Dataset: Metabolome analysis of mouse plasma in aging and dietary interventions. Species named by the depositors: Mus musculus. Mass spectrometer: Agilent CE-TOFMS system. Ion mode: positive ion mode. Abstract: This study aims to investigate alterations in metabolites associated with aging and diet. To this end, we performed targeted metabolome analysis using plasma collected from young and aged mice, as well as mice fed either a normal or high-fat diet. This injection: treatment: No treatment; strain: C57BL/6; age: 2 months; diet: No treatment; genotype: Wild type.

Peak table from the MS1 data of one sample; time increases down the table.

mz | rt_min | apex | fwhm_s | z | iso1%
135.028 | 39.43 | 2.8e3 | 8 | - | -
107.069 | 39.44 | 4.5e3 | 25 | - | -
68.017 | 39.48 | 4.0e3 | 7 | - | -
66.352 | 39.50 | 6.5e3 | 11 | - | -
66.662 | 39.50 | 4.5e3 | 5 | - | -
66.710 | 39.50 | 4.0e3 | 6 | - | -
66.728 | 39.50 | 3.9e3 | 3 | - | -
68.072 | 39.50 | 2.6e3 | 7 | - | -
116.996 | 39.53 | 5.1e3 | 8 | - | -
66.474 | 39.54 | 5.6e3 | 4 | - | -
377.330 | 39.54 | 3.2e3 | 91 | - | -
107.072 | 39.57 | 3.9e3 | 25 | - | -
93.024 | 39.58 | 6.5e3 | 37 | - | -
457.346 | 39.60 | 2.9e3 | 6 | 1 | 38
65.968 | 39.61 | 9.5e3 | 7 | - | -
68.022 | 39.63 | 4.0e3 | 11 | - | -
66.681 | 39.65 | 4.3e3 | 7 | - | -
122.059 | 39.65 | 3.6e3 | 843 | - | -
165.063 | 39.66 | 4.9e3 | 11 | - | -
66.230 | 39.67 | 8.3e3 | 17 | - | -
66.024 | 39.68 | 8.7e3 | 5 | - | -
65.991 | 39.69 | 9.2e3 | 4 | - | -
153.035 | 39.69 | 6.3e3 | 16 | - | -
116.991 | 39.69 | 5.9e3 | 5 | - | -
135.027 | 39.69 | 3.2e3 | 13 | - | -
66.446 | 39.75 | 5.7e3 | 5 | - | -
125.039 | 39.75 | 2.6e3 | 5 | - | -
68.997 | 39.76 | 5.9e3 | 83 | - | -
297.245 | 39.76 | 2.6e3 | 15 | - | -
75.079 | 39.77 | 6.0e3 | 81 | - | -
457.335 | 39.81 | 3.5e3 | 12 | - | -
385.291 | 39.83 | 2.6e3 | 84 | - | -
68.023 | 39.85 | 3.9e3 | 10 | - | -
66.804 | 39.85 | 3.7e3 | 4 | - | -
68.080 | 39.88 | 2.7e3 | 7 | - | -
66.767 | 39.89 | 3.8e3 | 3 | - | -
66.024 | 39.91 | 8.7e3 | 6 | - | -
66.409 | 39.91 | 5.9e3 | 5 | - | -
165.063 | 39.93 | 5.4e3 | 11 | - | -
65.916 | 39.96 | 9.7e3 | 6 | - | -
